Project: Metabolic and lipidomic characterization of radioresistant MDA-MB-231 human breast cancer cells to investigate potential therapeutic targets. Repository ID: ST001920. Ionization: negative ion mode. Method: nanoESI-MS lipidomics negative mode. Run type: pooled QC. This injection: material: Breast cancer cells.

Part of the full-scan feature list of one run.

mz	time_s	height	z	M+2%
633.9	99	2.9e3	-	-
539.1	99	7.1e3	-	-
511.1	99	5.1e3	-	-
806.6	99	4.3e3	-	-
834.6	99	3.8e3	-	-
811.3	99	3.1e3	-	-
639.8	99	2.8e3	-	-
582.2	99	5.0e3	-	-
1042.3	99	3.0e3	-	-
1093.6	99	2.9e3	-	-
609.3	99	7.1e3	-	-
748.6	99	6.5e3	-	-
792.4	99	3.3e3	-	-
551.9	99	3.1e3	-	-
883.6	99	3.1e3	-	-
746.6	99	3.0e3	-	-
592.2	100	5.7e3	-	-
818.4	100	5.2e3	-	-
761.6	100	4.9e3	-	-
558.3	100	4.2e3	-	-
549.2	100	3.7e3	-	-
791.3	100	3.1e3	-	-
583.8	100	6.2e3	-	-
534.2	100	4.1e3	-	-
522.9	100	2.7e3	-	-
593.7	100	7.0e3	-	-
596.2	100	6.3e3	-	-
807.0	100	5.0e3	-	-
1040.4	100	4.1e3	1	-
1064.5	100	2.9e3	-	-
510.1	100	2.8e3	-	-
534.7	100	7.3e3	-	-
785.3	100	6.8e3	-	-
887.6	100	6.5e3	-	-
552.1	100	4.0e3	-	-
1068.6	100	3.1e3	-	-
791.5	100	2.8e3	-	-
610.9	100	6.9e3	-	-
610.3	100	6.6e3	-	-
818.1	100	4.5e3	-	-
588.6	100	3.9e3	-	-
766.5	100	3.7e3	-	-
581.6	100	2.9e3	-	-
1037.7	100	2.8e3	-	-
613.1	100	4.4e3	-	-
567.8	100	4.2e3	-	-
615.5	100	4.1e3	-	-
750.5	100	3.5e3	-	-
836.7	100	3.4e3	-	-
1032.2	100	3.1e3	-	-
807.3	100	6.9e3	-	-
863.7	100	6.8e3	-	-
1064.0	100	4.7e3	-	-
1066.6	100	4.4e3	-	-
632.0	100	3.2e3	-	-
889.5	100	3.0e3	-	-
607.9	100	6.7e3	-	-
722.5	100	3.9e3	1	-
774.5	100	3.5e3	-	-
861.8	100	3.4e3	-	-
560.1	101	5.2e3	-	-
508.9	101	5.2e3	-	-
556.9	101	4.5e3	-	-
551.1	101	3.9e3	-	-
608.3	101	7.1e3	-	-
539.2	101	5.9e3	-	-
596.0	101	5.7e3	1	-
582.1	101	5.6e3	-	-
595.0	101	5.6e3	-	-
593.4	101	4.7e3	-	-
580.2	101	4.3e3	-	-
617.8	101	3.0e3	-	-
792.4	101	2.9e3	-	-
592.7	101	2.9e3	-	-
790.5	101	4.4e3	-	-
591.1	101	3.8e3	-	-
577.1	101	3.8e3	-	-
550.4	101	3.7e3	-	-
1067.8	101	3.3e3	-	-
642.1	101	2.9e3	-	-
634.0	101	2.9e3	-	-
835.6	101	5.8e3	-	-
614.0	101	4.5e3	-	-
613.8	101	4.3e3	-	-
1067.7	101	3.9e3	-	-
718.6	101	5.9e3	-	-
581.8	101	3.6e3	-	-
579.4	101	3.2e3	-	-
1041.4	101	3.2e3	-	-
820.4	101	2.8e3	-	-
749.5	101	3.5e3	-	-
589.3	101	3.4e3	-	-
569.0	101	3.3e3	-	-
844.4	101	3.2e3	1	-
804.6	101	2.8e3	-	-
607.1	101	6.2e3	-	-
758.1	101	5.5e3	-	-
598.0	101	2.9e3	-	-
616.0	102	6.7e3	1	-
596.5	102	5.5e3	-	-
1067.5	102	3.9e3	-	-
775.6	102	3.8e3	-	-
773.5	102	3.6e3	-	-
1069.3	102	3.0e3	-	-
577.7	102	4.0e3	-	-
861.6	102	4.0e3	-	-
806.9	102	3.7e3	-	-
864.7	102	3.2e3	-	-
883.6	102	3.1e3	-	-
1057.7	102	3.0e3	-	-
582.5	102	6.2e3	-	-
810.2	102	3.5e3	-	-
575.9	102	3.3e3	-	-
750.7	102	3.2e3	-	-
834.0	102	3.1e3	-	-
816.4	102	3.0e3	-	-
632.8	102	3.8e3	-	-
722.5	102	3.3e3	-	-
759.2	102	4.3e3	-	-
1040.9	102	3.2e3	-	-
776.6	102	3.0e3	-	-
616.1	102	6.1e3	-	-
718.5	102	4.8e3	-	-
576.1	102	4.6e3	-	-
552.1	102	4.4e3	-	-
819.5	102	4.1e3	-	-
805.4	102	3.7e3	-	-
1066.2	102	3.6e3	-	-
1036.7	102	3.1e3	-	-
886.6	102	6.0e3	-	-
583.4	102	5.5e3	-	-
540.2	102	3.6e3	-	-
510.1	102	3.4e3	-	-
721.5	102	2.9e3	-	-
568.2	103	6.1e3	-	-
581.0	103	3.8e3	-	-
1066.8	103	3.8e3	-	-
576.4	103	3.7e3	-	-
833.9	103	3.1e3	-	-
804.5	103	2.9e3	-	-
641.4	103	2.9e3	-	-
761.4	103	7.2e3	-	-
616.5	103	4.7e3	-	-
533.0	103	3.9e3	-	-
626.2	103	3.0e3	-	-
559.6	103	4.4e3	-	-
588.7	103	3.5e3	-	-
634.2	103	3.2e3	-	-
1042.2	103	2.8e3	-	-
789.4	103	6.3e3	-	-
790.3	103	5.2e3	-	-
834.5	103	3.4e3	-	-
639.8	103	3.1e3	-	-
638.3	103	2.9e3	-	-
580.2	103	4.1e3	-	-
597.9	103	3.8e3	-	-
888.6	103	3.7e3	-	-
578.9	103	3.2e3	-	-
807.0	103	4.1e3	-	-
606.3	103	4.0e3	-	-
1062.6	103	3.3e3	-	-
864.6	103	3.0e3	-	-
640.5	103	2.9e3	-	-
539.0	103	6.9e3	-	-
785.1	103	6.4e3	-	-
596.0	103	5.7e3	-	-
595.2	103	5.5e3	-	-
599.4	103	3.6e3	1	-
616.8	103	3.6e3	-	-
614.6	103	3.1e3	-	-
820.5	103	2.8e3	-	-
816.4	103	2.7e3	-	-
595.4	103	6.5e3	-	-
776.6	103	3.9e3	-	-
600.0	103	3.7e3	-	-
534.0	103	3.6e3	-	-
792.5	103	3.0e3	-	-
610.1	104	7.2e3	-	-
748.6	104	6.4e3	-	-
745.6	104	2.9e3	-	-
887.6	104	6.8e3	1	-
718.6	104	5.0e3	-	-
567.8	104	4.8e3	-	-
762.3	104	4.1e3	1	-
557.9	104	3.6e3	-	-
634.2	104	3.0e3	-	-
556.7	104	3.8e3	-	-
774.5	104	3.6e3	-	-
630.2	104	3.0e3	-	-
832.6	104	3.0e3	-	-
759.6	104	5.7e3	-	-
819.4	104	4.5e3	-	-
806.4	104	3.7e3	-	-
883.6	104	3.7e3	1	-
610.9	104	7.0e3	-	-
790.4	104	6.1e3	-	-
612.9	104	5.9e3	-	-
537.8	104	4.6e3	-	-
597.2	104	4.1e3	-	-
1038.4	104	3.6e3	-	-
